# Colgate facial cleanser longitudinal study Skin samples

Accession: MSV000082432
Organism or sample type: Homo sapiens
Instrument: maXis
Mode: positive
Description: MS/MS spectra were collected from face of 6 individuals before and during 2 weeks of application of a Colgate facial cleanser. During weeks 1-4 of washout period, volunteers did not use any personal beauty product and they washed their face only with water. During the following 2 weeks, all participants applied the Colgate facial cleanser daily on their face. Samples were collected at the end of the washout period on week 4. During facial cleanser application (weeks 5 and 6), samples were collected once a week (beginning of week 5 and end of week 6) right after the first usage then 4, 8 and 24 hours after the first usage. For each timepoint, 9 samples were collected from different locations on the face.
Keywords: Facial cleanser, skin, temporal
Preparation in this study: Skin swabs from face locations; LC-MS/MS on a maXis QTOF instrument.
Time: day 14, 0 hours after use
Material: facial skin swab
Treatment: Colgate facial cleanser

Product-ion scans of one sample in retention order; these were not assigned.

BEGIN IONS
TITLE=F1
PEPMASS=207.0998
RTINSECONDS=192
97.0621 15
153.1341 4
191.1130 13
207.1037 100
END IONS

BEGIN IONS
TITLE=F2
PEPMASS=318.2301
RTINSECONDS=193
86.0585 11
95.0896 39
103.0740 18
113.0945 19
131.1289 15
153.0906 12
173.0865 18
189.1672 33
206.1137 28
243.1955 13
261.1105 16
263.1842 11
277.2078 8
282.2049 100
283.2119 11
284.2301 13
298.1893 19
299.1989 11
300.1479 10
300.2173 29
301.1707 11
301.2209 22
END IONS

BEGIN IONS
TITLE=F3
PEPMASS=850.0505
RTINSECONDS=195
236.9601 5
288.0185 5
335.1385 4
384.2390 10
400.2086 4
403.1997 4
407.2044 4
444.1680 4
451.9461 5
543.9560 6
563.9673 7
635.9631 4
655.9460 6
675.9699 9
677.0121 5
807.9971 100
809.0054 19
848.4536 7
END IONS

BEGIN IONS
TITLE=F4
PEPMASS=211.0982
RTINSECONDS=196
105.0331 49
123.0447 6
123.1134 5
139.9677 4
147.1108 4
149.0613 100
149.1104 6
150.0621 15
165.1375 4
END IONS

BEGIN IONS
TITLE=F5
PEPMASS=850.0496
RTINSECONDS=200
207.0959 4
289.9459 4
319.9409 8
337.9442 5
339.9444 5
388.9837 5
543.9750 8
563.9641 6
583.9730 9
584.9595 5
655.9818 6
675.9824 18
808.0084 100
808.9988 18
810.0084 5
850.0543 38
END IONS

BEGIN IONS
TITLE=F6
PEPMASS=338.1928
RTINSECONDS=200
111.0875 17
120.0793 13
167.0709 14
181.0893 10
207.1015 9
236.1675 11
253.1118 7
254.1541 13
259.1579 11
263.2233 11
276.1793 12
282.1061 8
291.1967 8
294.2087 7
295.1942 14
299.1904 7
315.1734 11
321.1525 8
321.1784 9
323.1943 12
332.2088 9
338.1975 100
END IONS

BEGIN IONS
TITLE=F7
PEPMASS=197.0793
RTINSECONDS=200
86.0615 11
131.9721 9
179.0729 8
181.0922 8
197.0801 100
END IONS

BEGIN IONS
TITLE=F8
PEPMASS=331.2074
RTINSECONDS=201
109.0649 14
112.0818 26
119.0475 12
149.0596 24
167.0689 23
189.0648 11
190.1429 13
200.1084 15
209.1595 10
217.1346 14
221.0402 9
225.0735 9
233.1122 14
257.0716 11
271.1194 11
273.0556 13
294.1722 18
298.2049 11
303.9496 9
313.3117 12
314.1149 20
331.2072 100
END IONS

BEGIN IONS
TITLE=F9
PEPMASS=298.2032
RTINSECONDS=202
121.0988 46
124.1221 65
164.1493 33
185.1040 50
187.1427 50
192.9899 54
195.1722 46
211.1300 23
219.2167 31
221.1933 47
223.1724 82
224.1594 87
239.2388 73
253.2067 49
257.2368 51
257.7882 27
261.0827 28
279.1904 100
280.1885 43
280.2363 43
281.1625 43
298.2048 99
END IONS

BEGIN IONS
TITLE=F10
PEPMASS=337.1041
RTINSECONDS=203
111.1170 20
165.0622 19
171.1419 18
197.1665 18
208.0965 17
211.1319 13
222.0847 10
234.0992 18
241.0027 14
255.0990 14
257.1425 6
317.2162 7
319.2158 3
321.1122 4
321.2086 8
335.0731 9
335.1251 11
335.1850 61
335.2437 12
337.1075 100
END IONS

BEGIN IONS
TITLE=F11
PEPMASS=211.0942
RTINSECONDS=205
114.9704 12
149.0547 19
175.1510 7
193.1237 7
194.1181 15
195.1215 9
203.0526 9
211.0922 100
END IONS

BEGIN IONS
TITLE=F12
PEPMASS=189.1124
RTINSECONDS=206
111.0802 10
112.0867 4
143.0689 4
157.0333 5
157.0863 8
171.1039 11
189.1093 100
END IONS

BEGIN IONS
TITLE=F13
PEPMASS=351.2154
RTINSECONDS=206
95.0518 8
127.0398 5
129.0878 10
133.0842 6
177.0385 7
184.0782 4
191.0998 5
233.0858 6
235.0901 13
251.1836 7
258.1790 10
275.1242 7
291.2144 7
293.1218 6
309.0172 8
333.2059 11
334.1755 6
334.2097 8
335.2641 6
349.1958 11
349.2250 11
351.2107 100
END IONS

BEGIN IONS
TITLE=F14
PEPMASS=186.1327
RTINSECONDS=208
97.9907 18
124.0871 12
154.0657 19
163.1151 100
164.1224 12
165.1142 26
167.1017 11
168.1041 13
181.1220 17
186.1319 14
END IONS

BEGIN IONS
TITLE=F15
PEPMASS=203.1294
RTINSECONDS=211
121.1046 31
139.1141 14
177.0340 18
185.1214 11
203.1307 100
END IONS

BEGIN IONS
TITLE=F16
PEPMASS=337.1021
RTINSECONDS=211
139.0937 28
163.0717 51
168.0566 36
185.1131 31
191.1396 31
207.0582 18
212.1518 41
224.1335 23
240.1343 29
248.1790 25
256.0476 33
258.1873 23
275.2607 32
279.1763 37
291.1822 13
299.0504 24
303.1341 28
313.2116 35
317.2356 25
319.1548 31
335.1795 100
335.2620 38
END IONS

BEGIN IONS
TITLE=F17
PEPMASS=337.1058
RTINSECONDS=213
95.0557 23
170.1133 15
174.1086 31
182.0725 20
183.1488 16
215.1226 20
222.0350 16
222.1476 12
227.1457 12
241.1185 14
257.1532 17
261.1634 14
277.1119 16
279.1004 16
292.1436 11
293.0939 12
301.1980 12
311.1699 16
311.8521 14
325.2051 17
335.1909 83
337.1075 100
END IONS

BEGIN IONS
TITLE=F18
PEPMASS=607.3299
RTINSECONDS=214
86.0960 15
106.0505 30
133.0876 10
173.1272 13
195.1153 11
205.1193 31
237.1373 13
254.1633 27
259.1585 9
312.1534 34
379.2357 12
389.2052 39
397.2460 62
398.2525 14
407.2298 47
425.2415 100
426.2445 17
536.2623 8
546.3074 9
567.3040 10
585.3155 10
607.3345 15
END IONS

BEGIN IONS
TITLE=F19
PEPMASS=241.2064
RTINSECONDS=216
93.0666 43
123.1147 27
127.1531 39
129.0876 42
140.1472 38
222.0424 19
223.1606 29
223.2078 35
241.2043 100
END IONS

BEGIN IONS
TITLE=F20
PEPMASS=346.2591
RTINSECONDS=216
95.0829 69
149.0143 77
171.0793 77
173.1143 100
181.0473 43
187.1497 55
207.1345 42
211.1563 84
229.1606 61
234.9780 34
249.0928 87
266.1826 34
291.2065 88
292.1636 54
293.2126 24
301.1435 55
304.8845 61
307.2693 61
308.2149 71
326.2260 40
328.1989 70
329.0967 29
END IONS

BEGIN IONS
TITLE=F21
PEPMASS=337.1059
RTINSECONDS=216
109.1016 8
119.0842 7
133.0891 11
136.0751 10
145.0624 8
163.1191 11
190.0881 6
195.0575 9
229.1188 10
246.1930 8
260.0736 10
277.1437 12
294.1705 9
298.2740 10
307.1378 9
313.2004 7
314.1685 9
319.2472 12
321.1295 13
335.1835 25
335.2154 9
337.1078 100
END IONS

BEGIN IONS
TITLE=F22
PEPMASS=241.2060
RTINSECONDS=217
80.9483 31
123.1175 29
124.1242 30
125.1353 24
139.1189 27
141.1209 26
169.0523 20
171.1384 64
182.0759 18
195.1342 28
205.1987 37
223.1648 27
225.1893 29
241.2030 100
END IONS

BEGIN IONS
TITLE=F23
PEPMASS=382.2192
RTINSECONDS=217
99.0453 42
121.1031 29
143.0690 26
157.0789 32
193.1185 19
210.1482 23
227.1702 29
251.1289 31
261.0895 25
262.2176 17
266.1356 36
291.1193 24
291.1603 30
291.1975 18
301.0040 19
331.0607 17
331.1966 24
338.2166 37
362.1909 27
363.2145 26
366.2630 28
382.2177 100
END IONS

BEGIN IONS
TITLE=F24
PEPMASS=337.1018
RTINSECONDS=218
89.0631 12
125.0940 19
179.0721 22
195.1223 21
212.1313 29
222.0767 57
227.1623 33
235.0674 38
237.1165 23
258.8362 21
280.0634 25
281.2050 35
287.0862 35
290.1709 20
295.1344 27
297.0390 36
306.2023 16
319.1927 22
319.2896 17
321.1749 21
335.1867 100
335.2878 17
END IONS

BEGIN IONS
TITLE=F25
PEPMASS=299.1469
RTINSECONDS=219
114.9820 12
121.0395 6
139.0517 9
147.1133 7
185.1213 7
205.1572 9
217.1992 9
251.1432 5
257.2451 21
258.2641 10
262.1427 5
263.1499 6
270.0809 6
275.2531 6
283.1145 6
283.1929 9
293.2123 7
297.0356 9
297.1259 11
297.2411 6
299.1494 100
END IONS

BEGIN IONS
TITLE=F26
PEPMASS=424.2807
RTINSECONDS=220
99.0795 8
103.0354 6
110.0732 11
129.1058 9
145.1024 6
156.0785 6
167.0729 6
169.1355 6
191.1117 6
211.1342 7
215.1272 8
224.1100 5
239.1485 5
267.1577 5
273.1452 6
349.1701 8
349.1899 6
367.2144 6
378.2919 9
379.2772 6
403.2138 6
424.2835 100
END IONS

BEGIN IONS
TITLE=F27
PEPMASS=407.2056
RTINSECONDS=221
101.0576 60
118.0515 55
123.1161 59
125.1041 52
135.0675 51
161.1313 59
177.1130 48
215.1309 60
250.1202 36
251.1292 64
251.1601 45
253.1988 47
265.1428 39
283.2085 45
289.1864 50
302.2065 35
333.2480 36
367.2263 35
372.1435 36
389.2109 61
405.2420 100
405.2627 86
END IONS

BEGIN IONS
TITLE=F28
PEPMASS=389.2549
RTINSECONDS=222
107.0869 6
168.1098 5
181.0581 8
183.0635 5
191.0762 7
201.1062 6
235.1107 9
237.1188 4
245.1034 4
245.1470 4
265.0520 4
310.0670 5
326.0929 5
331.1121 4
337.0985 6
352.2094 5
354.2667 6
359.1644 4
371.1518 6
373.1843 5
387.1493 4
389.2525 100
END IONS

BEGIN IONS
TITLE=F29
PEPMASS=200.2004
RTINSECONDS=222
157.0846 24
173.1039 17
200.2033 100
END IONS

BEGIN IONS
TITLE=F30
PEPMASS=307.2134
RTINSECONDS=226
98.0911 10
99.0541 9
155.0741 14
167.1072 9
179.1164 10
191.1425 10
200.1562 10
205.0348 9
210.1161 9
221.2115 18
228.1864 10
245.1572 13
246.1684 17
247.1847 100
248.1803 11
262.1970 18
264.2021 24
265.1160 9
269.2116 16
285.0270 10
289.1698 12
305.0932 11
END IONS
